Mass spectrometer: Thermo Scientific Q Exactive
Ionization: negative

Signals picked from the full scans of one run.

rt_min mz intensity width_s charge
11.60 242.051 4.6e4 14 -
11.60 172.007 4.5e4 14 -
11.60 146.082 4.3e4 13 -
11.60 128.045 3.9e4 85 -
11.60 105.955 3.8e4 19 -
11.63 255.132 3.9e5 10 1
11.63 274.061 2.7e5 17 1
11.63 76.970 1.8e5 30 -
11.63 135.894 1.8e5 29 -
11.63 222.015 1.6e5 30 -
11.63 258.083 1.6e5 18 -
11.63 212.834 1.3e5 13 -
11.63 250.981 1.3e5 30 -
11.63 236.105 1.3e5 17 -
11.63 214.833 1.2e5 11 -
11.63 190.039 1.1e5 17 -
11.63 120.016 9.6e4 26 -
11.63 200.054 9.2e4 14 -
11.63 96.977 9.1e4 18 -
11.63 315.113 9.0e4 8 -
11.63 236.096 8.7e4 13 -
11.63 121.014 7.7e4 13 -
11.63 331.118 6.8e4 10 -
11.63 379.091 6.4e4 11 -
11.63 349.091 6.3e4 11 -
11.63 210.015 6.0e4 14 -
11.63 80.917 6.0e4 31 -
11.63 329.152 5.9e4 10 -
11.63 371.111 5.1e4 7 -
11.63 327.181 4.9e4 15 -
11.63 124.905 4.9e4 20 -
11.63 315.141 4.8e4 8 -
11.63 284.267 4.6e4 20 -
11.63 309.171 4.3e4 18 -
11.65 254.106 1.8e5 11 -
11.65 174.030 1.6e5 18 -
11.65 356.171 1.2e5 24 -
11.65 173.056 1.1e5 7 -
11.65 92.928 1.1e5 17 -
11.65 238.067 1.1e5 16 -
11.65 166.014 7.8e4 43 -
11.65 247.990 7.5e4 21 -
11.65 148.906 7.5e4 49 -
11.65 114.056 7.3e4 21 -
11.65 173.004 6.4e4 21 -
11.65 122.025 6.4e4 31 -
11.65 137.892 5.9e4 30 -
11.65 176.027 5.8e4 16 -
11.65 425.123 5.5e4 17 -
11.65 139.043 4.9e4 16 -
11.65 302.155 4.9e4 10 -
11.65 78.919 4.7e4 43 -
11.65 260.007 4.7e4 8 -
11.65 236.063 4.5e4 17 -
11.65 220.971 4.0e4 15 -
11.65 220.146 3.9e4 11 -
11.65 113.036 3.7e4 20 -
11.67 171.066 1.8e5 13 -
11.67 210.931 1.5e5 26 -
11.67 157.098 7.5e4 13 -
11.67 132.900 7.4e4 30 -
11.67 235.181 7.2e4 18 -
11.67 280.078 6.5e4 14 -
11.67 295.125 6.2e4 10 -
11.67 217.836 6.2e4 36 -
11.67 314.053 6.1e4 23 -
11.67 140.964 5.1e4 24 -
11.67 173.957 4.8e4 29 -
11.67 185.082 4.5e4 13 -
11.67 304.039 4.4e4 17 -
11.67 132.045 4.2e4 34 -
11.70 94.925 9.1e4 18 -
11.70 127.076 8.6e4 17 -
11.70 180.030 4.5e4 26 -
11.70 252.978 4.5e4 30 -
11.72 209.934 5.0e4 26 -
11.72 262.028 4.8e4 17 -
11.74 208.934 3.8e5 26 -
11.74 225.015 2.4e5 20 1
11.74 126.950 3.9e4 28 -
11.74 136.893 3.8e4 26 -
11.77 116.081 7.0e4 9 -
11.77 224.056 6.6e4 10 -
11.79 154.947 2.4e5 30 -
11.79 195.906 9.9e4 23 -
11.81 201.049 9.2e4 20 -
11.81 232.924 6.0e4 20 -
11.81 286.912 5.4e4 21 -
11.81 101.981 5.4e4 23 -
11.81 139.999 5.2e4 10 -
11.81 141.071 4.6e4 23 -
11.81 176.983 4.5e4 12 -
11.81 192.911 4.1e4 20 -
11.84 165.019 2.7e5 15 1
11.84 181.009 1.6e5 19 -
11.84 232.979 7.1e4 30 -
11.84 188.905 7.0e4 20 -
11.86 278.000 2.8e5 30 -
11.86 256.995 5.9e4 15 -
11.89 99.006 2.8e5 34 -
11.89 236.953 2.1e5 29 -
11.89 196.994 1.8e5 30 -
11.89 187.097 1.2e5 9 -
11.89 313.931 1.2e5 13 -
11.89 204.970 9.4e4 12 -
11.89 143.991 9.1e4 19 -
11.89 272.883 6.2e4 16 -
11.91 320.047 7.3e4 12 -
11.91 246.981 6.6e4 24 -
11.91 130.135 4.6e4 23 -
11.94 348.139 3.0e5 11 1
11.94 347.140 1.0e5 7 -
11.94 283.141 6.5e4 11 -
11.96 193.911 5.1e4 24 -
11.96 192.958 4.5e4 22 -
11.98 72.993 2.7e5 34 -
11.98 285.001 2.1e5 9 -
11.98 116.972 1.7e5 29 -
11.98 312.988 1.3e5 21 -
12.01 91.031 3.1e5 4 -
12.01 131.044 1.9e5 4 -
12.01 475.133 1.0e5 11 -
12.01 207.058 1.0e5 10 -
12.01 158.033 6.0e4 8 -
12.01 534.222 3.8e4 18 -
12.01 240.155 3.8e4 10 -
12.03 148.051 3.5e5 4 -
12.03 104.034 2.3e5 4 -
12.03 76.039 1.9e5 6 -
12.03 289.050 1.2e5 14 -
12.03 145.030 1.1e5 11 -
12.03 251.048 5.6e4 7 -
12.03 331.097 4.5e4 10 -
12.03 225.026 3.9e4 20 -
12.03 197.093 3.8e4 11 -
12.05 143.023 3.4e5 41 -
12.05 470.228 2.4e5 15 -
12.05 77.015 1.4e5 11 -
12.05 249.068 1.0e5 13 -
12.05 160.089 1.0e5 16 -
12.05 174.037 1.0e5 20 -
12.05 199.055 9.4e4 14 -
12.05 301.152 8.2e4 17 -
12.05 265.002 8.0e4 22 -
12.05 258.073 5.4e4 15 -
12.05 330.113 5.0e4 17 -
12.05 200.087 4.6e4 27 -
12.05 263.012 4.6e4 10 -
12.05 281.037 3.9e4 10 -
12.05 283.053 3.8e4 34 -
12.08 214.833 5.8e4 7 -
12.08 219.945 5.0e4 22 -
12.08 328.104 4.8e4 10 -
12.08 227.005 4.7e4 50 -
12.08 469.224 4.2e4 11 -
12.10 110.045 2.3e5 6 -
12.10 219.046 1.8e5 26 -
12.10 382.145 9.9e4 17 -
12.10 345.015 5.5e4 7 -
12.10 484.243 4.6e4 21 -
12.12 479.259 3.5e5 29 -
12.12 219.009 2.2e5 13 -
12.12 248.195 1.8e5 17 -
12.12 367.153 1.8e5 22 -
12.12 402.107 7.1e4 13 -
12.12 185.029 5.9e4 18 -
12.12 118.051 5.7e4 10 -
12.15 72.993 4.0e5 17 -
12.15 334.127 2.1e5 26 -
12.15 222.943 2.0e5 24 -
12.15 453.162 1.2e5 28 -
12.15 246.065 1.1e5 24 -
12.15 350.155 1.1e5 28 -
12.15 275.108 9.7e4 22 -
12.15 331.182 9.7e4 13 -
12.15 402.161 7.9e4 11 -
12.15 112.040 7.8e4 15 -
12.15 407.136 6.9e4 15 -
12.15 242.052 6.6e4 26 -
12.15 267.000 6.1e4 35 -
12.15 128.004 5.7e4 38 -
12.15 170.082 5.7e4 15 -
12.15 433.160 5.0e4 25 -
12.15 196.025 4.9e4 7 -
12.17 156.027 2.0e5 38 -
12.17 215.033 1.9e5 25 -
12.17 185.040 7.5e4 21 -
12.19 118.082 3.9e5 17 -
12.19 167.134 3.1e5 17 -
12.19 105.072 2.6e5 17 -
12.19 91.058 2.5e5 11 -
12.19 281.108 2.3e5 21 -
12.19 134.047 2.3e5 7 -
12.19 86.051 2.0e5 18 -
12.19 564.224 1.8e5 26 -
12.19 185.046 1.5e5 10 -
12.19 113.024 1.2e5 14 -
12.19 307.113 9.9e4 6 -
12.19 116.112 9.6e4 32 -
12.19 233.154 9.4e4 6 -
